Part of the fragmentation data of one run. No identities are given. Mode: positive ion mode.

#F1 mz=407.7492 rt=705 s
151.0060 | 203 / 165.0227 | 165 / 181.0241 | 330 / 189.0077 | 576 / 198.9913 | 203 / 225.0416 | 245 / 337.1653 | 1000 / 339.0711 | 156 / 339.1623 | 637 / 407.7432 | 349

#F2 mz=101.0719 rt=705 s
91.5024 | 70 / 98.0078 | 329 / 101.0721 | 1000

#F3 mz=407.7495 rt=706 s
124.9992 | 172 / 163.0175 | 175 / 167.0101 | 182 / 184.0747 | 375 / 195.0268 | 197 / 198.9982 | 221 / 336.1649 | 175 / 337.1650 | 1000 / 339.1606 | 249 / 407.7469 | 330

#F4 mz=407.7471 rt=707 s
80.9822 | 199 / 86.0959 | 231 / 124.9996 | 366 / 181.0238 | 199 / 190.9988 | 262 / 197.0550 | 299 / 334.1673 | 204 / 337.1698 | 1000 / 338.1705 | 244 / 407.7474 | 262

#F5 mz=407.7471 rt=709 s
86.0986 | 236 / 125.0019 | 167 / 184.0683 | 210 / 189.0052 | 125 / 205.0213 | 171 / 225.0419 | 190 / 337.1655 | 1000 / 338.1724 | 348 / 339.1691 | 223 / 340.0638 | 131

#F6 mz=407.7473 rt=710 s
143.0009 | 368 / 163.0152 | 352 / 169.0135 | 424 / 184.0709 | 600 / 189.0046 | 440 / 335.1559 | 376 / 337.1656 | 1000 / 339.1661 | 688 / 355.3298 | 384 / 407.7505 | 600

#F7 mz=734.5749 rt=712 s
184.0734 | 1000 / 265.2544 | 62 / 282.2767 | 75 / 554.5118 | 111 / 572.5201 | 281 / 573.5267 | 99 / 574.5333 | 60 / 731.6079 | 112 / 732.5558 | 311 / 732.6077 | 87

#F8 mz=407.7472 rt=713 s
86.0975 | 744 / 125.0009 | 364 / 163.0148 | 279 / 183.0287 | 372 / 185.0770 | 295 / 200.0220 | 279 / 241.0529 | 403 / 334.1651 | 388 / 337.1662 | 1000 / 339.1607 | 419

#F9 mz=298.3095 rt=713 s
204.8892 | 77 / 251.9251 | 114 / 256.9147 | 46 / 279.2263 | 80 / 298.3078 | 1000

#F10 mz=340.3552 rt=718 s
112.1198 | 84 / 207.0224 | 97 / 242.1650 | 57 / 281.0872 | 35 / 328.2003 | 62 / 338.1601 | 30 / 338.2640 | 81 / 338.3321 | 51 / 340.3555 | 1000

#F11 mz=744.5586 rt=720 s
99.0803 | 86 / 184.0732 | 169 / 483.3282 | 68 / 603.4699 | 146 / 603.5370 | 1000 / 604.5392 | 395 / 605.5424 | 92 / 741.5228 | 137 / 742.5447 | 68 / 744.5533 | 611

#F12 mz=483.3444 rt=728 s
217.0466 | 110 / 387.0134 | 69 / 437.3313 | 83 / 442.0392 | 76 / 443.3487 | 60 / 468.3135 | 140 / 480.5256 | 76 / 481.2646 | 83 / 481.3656 | 106 / 483.3437 | 1000

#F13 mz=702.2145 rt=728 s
184.0739 | 793 / 223.0637 | 746 / 225.0418 | 933 / 285.0109 | 486 / 299.0609 | 825 / 355.0671 | 1000 / 356.0714 | 702 / 371.0960 | 698 / 445.1193 | 467 / 699.5283 | 317

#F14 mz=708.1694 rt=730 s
184.0729 | 210 / 299.0583 | 114 / 358.0742 | 85 / 372.1110 | 85 / 704.5681 | 150 / 705.4241 | 90 / 705.5168 | 133 / 706.4788 | 87 / 706.5300 | 169 / 708.1684 | 1000

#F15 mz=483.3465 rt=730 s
150.9279 | 122 / 172.0965 | 109 / 284.1915 | 86 / 327.2464 | 86 / 329.3271 | 115 / 408.7422 | 82 / 439.2574 | 105 / 441.3161 | 99 / 468.3253 | 122 / 483.3437 | 1000

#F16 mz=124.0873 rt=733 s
115.9645 | 14 / 124.0878 | 1000

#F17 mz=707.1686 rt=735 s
184.0726 | 951 / 223.0602 | 476 / 225.0426 | 287 / 226.0499 | 234 / 299.0595 | 208 / 357.0670 | 294 / 703.5460 | 407 / 704.5577 | 302 / 705.5726 | 245 / 707.1646 | 1000

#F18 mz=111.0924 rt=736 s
88.0059 | 112 / 89.0047 | 163 / 97.0112 | 1000 / 98.0084 | 451 / 100.0136 | 245 / 106.0118 | 356 / 111.0896 | 348

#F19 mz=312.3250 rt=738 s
107.0869 | 72 / 129.1041 | 86 / 187.0244 | 99 / 205.1015 | 72 / 230.0920 | 95 / 247.2481 | 82 / 265.2571 | 49 / 310.3099 | 82 / 312.3290 | 1000

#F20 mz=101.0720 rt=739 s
100.0776 | 220 / 101.0709 | 1000

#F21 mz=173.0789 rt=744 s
130.0600 | 213 / 131.0558 | 68 / 133.9305 | 44 / 142.0557 | 92 / 173.0779 | 1000

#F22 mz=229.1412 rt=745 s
145.9536 | 86 / 147.0853 | 83 / 169.0650 | 86 / 184.0731 | 90 / 184.8882 | 97 / 190.1003 | 104 / 200.8960 | 114 / 211.1049 | 52 / 229.1402 | 1000

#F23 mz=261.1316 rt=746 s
192.1077 | 88 / 235.1972 | 92 / 259.1188 | 104 / 261.1310 | 1000

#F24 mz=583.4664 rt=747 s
85.1046 | 59 / 123.0456 | 65 / 135.1195 | 93 / 193.1307 | 67 / 235.1261 | 127 / 497.2795 | 60 / 539.3317 | 67 / 540.3292 | 88 / 581.4548 | 281 / 583.4691 | 1000

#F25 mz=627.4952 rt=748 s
233.1523 | 50 / 346.2440 | 67 / 402.3517 | 44 / 607.4765 | 42 / 609.4929 | 64 / 610.4995 | 52 / 624.4637 | 136 / 624.5423 | 43 / 625.4867 | 569 / 627.4918 | 1000

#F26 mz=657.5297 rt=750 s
115.0755 | 49 / 235.1274 | 43 / 358.2933 | 52 / 445.3750 | 97 / 521.4279 | 51 / 654.5060 | 121 / 655.5244 | 1000 / 657.5286 | 941

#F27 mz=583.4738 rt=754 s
143.0036 | 36 / 195.1400 | 49 / 235.1292 | 126 / 253.7471 | 40 / 302.2410 | 40 / 523.4409 | 57 / 539.3261 | 64 / 580.3559 | 47 / 581.4415 | 133 / 583.4700 | 1000

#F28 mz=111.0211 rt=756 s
88.0051 | 387 / 89.0021 | 187 / 97.0116 | 1000 / 99.9491 | 173 / 100.0039 | 213 / 100.0171 | 247 / 106.0170 | 487 / 107.0132 | 193 / 109.0202 | 640 / 111.0231 | 373

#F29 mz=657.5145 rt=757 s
195.1013 | 42 / 275.1514 | 36 / 295.1499 | 41 / 639.4999 | 42 / 654.4719 | 48 / 654.5188 | 130 / 655.3873 | 45 / 655.4327 | 79 / 655.5255 | 836 / 657.5150 | 1000

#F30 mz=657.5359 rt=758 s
289.1811 | 51 / 301.2146 | 39 / 345.2383 | 43 / 376.2480 | 52 / 625.4174 | 44 / 636.4853 | 42 / 654.4876 | 89 / 655.4018 | 69 / 655.5260 | 854 / 657.5331 | 1000

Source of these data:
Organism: Mus musculus
Instrument: maXis
Study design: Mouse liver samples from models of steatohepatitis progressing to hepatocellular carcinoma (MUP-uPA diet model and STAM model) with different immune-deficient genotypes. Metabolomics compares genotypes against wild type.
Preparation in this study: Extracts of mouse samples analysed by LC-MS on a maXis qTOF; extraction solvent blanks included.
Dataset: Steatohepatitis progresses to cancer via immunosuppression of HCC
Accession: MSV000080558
